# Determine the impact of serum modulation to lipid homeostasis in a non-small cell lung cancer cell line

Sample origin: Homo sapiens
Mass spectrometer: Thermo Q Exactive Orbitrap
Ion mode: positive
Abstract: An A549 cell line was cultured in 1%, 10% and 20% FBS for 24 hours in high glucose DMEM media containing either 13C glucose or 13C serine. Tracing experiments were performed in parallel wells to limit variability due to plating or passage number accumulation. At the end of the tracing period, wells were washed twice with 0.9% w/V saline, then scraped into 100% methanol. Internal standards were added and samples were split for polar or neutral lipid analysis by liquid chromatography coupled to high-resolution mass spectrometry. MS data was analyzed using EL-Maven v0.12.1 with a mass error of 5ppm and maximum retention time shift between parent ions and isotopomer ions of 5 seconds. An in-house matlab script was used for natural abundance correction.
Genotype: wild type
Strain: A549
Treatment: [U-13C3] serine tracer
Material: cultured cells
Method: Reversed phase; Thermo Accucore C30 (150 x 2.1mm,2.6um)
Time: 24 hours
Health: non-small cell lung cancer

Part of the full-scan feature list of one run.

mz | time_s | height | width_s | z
772.577 | 1142 | 7.2e5 | 6 | -
877.322 | 1143 | 9.6e6 | 4 | 1
860.295 | 1143 | 9.4e6 | 4 | 1
676.528 | 1143 | 9.5e5 | 6 | 1
882.277 | 1143 | 8.6e5 | 5 | 1
820.621 | 1144 | 2.6e6 | 14 | -
702.544 | 1145 | 5.1e7 | 7 | 1
724.525 | 1145 | 4.5e6 | 7 | 1
561.524 | 1145 | 1.5e6 | 7 | 1
746.510 | 1145 | 6.6e5 | 5 | 1
794.605 | 1145 | 8.2e6 | 12 | 1
770.569 | 1145 | 9.2e5 | 5 | -
750.540 | 1145 | 7.9e5 | 9 | 1
728.559 | 1146 | 1.1e7 | 8 | 1
563.465 | 1147 | 1.8e6 | 5 | 1
742.574 | 1147 | 1.8e6 | 14 | 1
778.574 | 1147 | 1.7e6 | 11 | 1
523.472 | 1147 | 1.6e6 | 5 | 1
720.590 | 1148 | 6.1e7 | 12 | 1
558.509 | 1148 | 6.0e6 | 5 | 1
285.242 | 1148 | 9.2e5 | 6 | 1
522.597 | 1148 | 2.5e6 | 5 | 1
826.631 | 1148 | 9.2e5 | 17 | 1
698.255 | 1148 | 9.1e5 | 6 | 1
752.558 | 1149 | 4.6e7 | 6 | 1
774.540 | 1149 | 3.9e6 | 7 | 1
313.273 | 1149 | 1.3e6 | 7 | -
864.647 | 1149 | 1.5e6 | 30 | 1
339.289 | 1149 | 8.8e5 | 9 | 1
746.606 | 1150 | 1.5e8 | 14 | 1
772.620 | 1150 | 3.3e7 | 14 | 1
584.525 | 1150 | 9.5e6 | 6 | 1
549.488 | 1150 | 1.7e6 | 6 | 1
589.480 | 1150 | 2.8e6 | 7 | 1
311.258 | 1150 | 9.5e5 | 6 | 1
660.556 | 1150 | 7.3e5 | 7 | 1
796.522 | 1150 | 6.5e5 | 7 | 1
768.587 | 1151 | 6.5e6 | 14 | 1
610.540 | 1151 | 4.0e6 | 7 | 1
1369.383 | 1152 | 2.3e6 | 6 | 1
1368.382 | 1152 | 1.6e6 | 6 | -
615.495 | 1152 | 1.3e6 | 7 | 1
704.559 | 1153 | 2.4e6 | 6 | 1
890.663 | 1155 | 1.3e6 | 12 | -
796.620 | 1156 | 1.0e7 | 10 | 1
581.599 | 1156 | 1.8e6 | 5 | 1
621.592 | 1156 | 1.3e6 | 5 | 1
599.610 | 1157 | 4.1e6 | 5 | 1
770.570 | 1157 | 3.2e6 | 6 | 1
794.708 | 1157 | 6.4e6 | 7 | 1
755.578 | 1157 | 2.2e6 | 6 | 1
822.636 | 1157 | 1.4e6 | 11 | -
798.627 | 1157 | 1.2e6 | 9 | -
891.666 | 1157 | 7.5e5 | 11 | -
785.654 | 1158 | 3.8e6 | 7 | 1
784.584 | 1159 | 4.0e6 | 11 | -
823.639 | 1160 | 7.7e5 | 14 | 1
762.601 | 1160 | 9.8e7 | 10 | 1
814.631 | 1160 | 6.1e7 | 11 | 1
836.613 | 1160 | 2.8e6 | 13 | 1
734.606 | 1160 | 1.1e6 | 27 | 1
785.588 | 1161 | 1.8e6 | 11 | -
760.641 | 1161 | 9.7e5 | 12 | 1
810.598 | 1161 | 1.6e7 | 12 | -
811.601 | 1163 | 7.9e6 | 12 | 1
759.637 | 1163 | 2.3e6 | 12 | -
720.555 | 1163 | 1.2e6 | 7 | 1
788.617 | 1164 | 3.2e8 | 11 | 1
772.587 | 1164 | 2.5e6 | 7 | 1
826.571 | 1164 | 1.3e6 | 11 | 1
811.668 | 1165 | 1.0e7 | 10 | 1
605.550 | 1165 | 2.9e6 | 6 | 1
768.552 | 1165 | 2.6e6 | 7 | 1
746.572 | 1166 | 3.3e7 | 7 | 1
758.606 | 1166 | 3.5e6 | 13 | 1
778.576 | 1166 | 1.2e6 | 7 | 1
832.240 | 1167 | 4.8e7 | 6 | 1
754.575 | 1168 | 4.7e6 | 7 | 1
716.559 | 1168 | 2.0e6 | 7 | 1
840.648 | 1171 | 2.7e6 | 18 | 1
598.541 | 1174 | 7.7e5 | 7 | 1
603.573 | 1174 | 8.5e6 | 6 | 1
568.534 | 1174 | 1.3e6 | 5 | 1
332.321 | 1174 | 8.7e5 | 6 | 1
608.528 | 1175 | 4.1e6 | 6 | 1
316.290 | 1175 | 7.5e5 | 5 | 1
776.618 | 1176 | 1.0e6 | 23 | -
760.622 | 1177 | 2.6e6 | 16 | 1
799.641 | 1179 | 6.3e5 | 34 | -
780.592 | 1180 | 9.3e5 | 6 | 1
417.228 | 1180 | 8.2e5 | 6 | -
565.569 | 1182 | 1.0e7 | 8 | 1
754.577 | 1182 | 2.6e6 | 6 | 1
866.664 | 1182 | 1.0e6 | 19 | 1
587.549 | 1182 | 7.7e5 | 6 | 1
799.670 | 1183 | 2.6e6 | 10 | 1
649.518 | 1183 | 1.2e6 | 8 | 1
644.562 | 1184 | 2.1e6 | 8 | 1
618.547 | 1186 | 2.2e6 | 8 | 1
361.274 | 1186 | 1.3e6 | 6 | 1
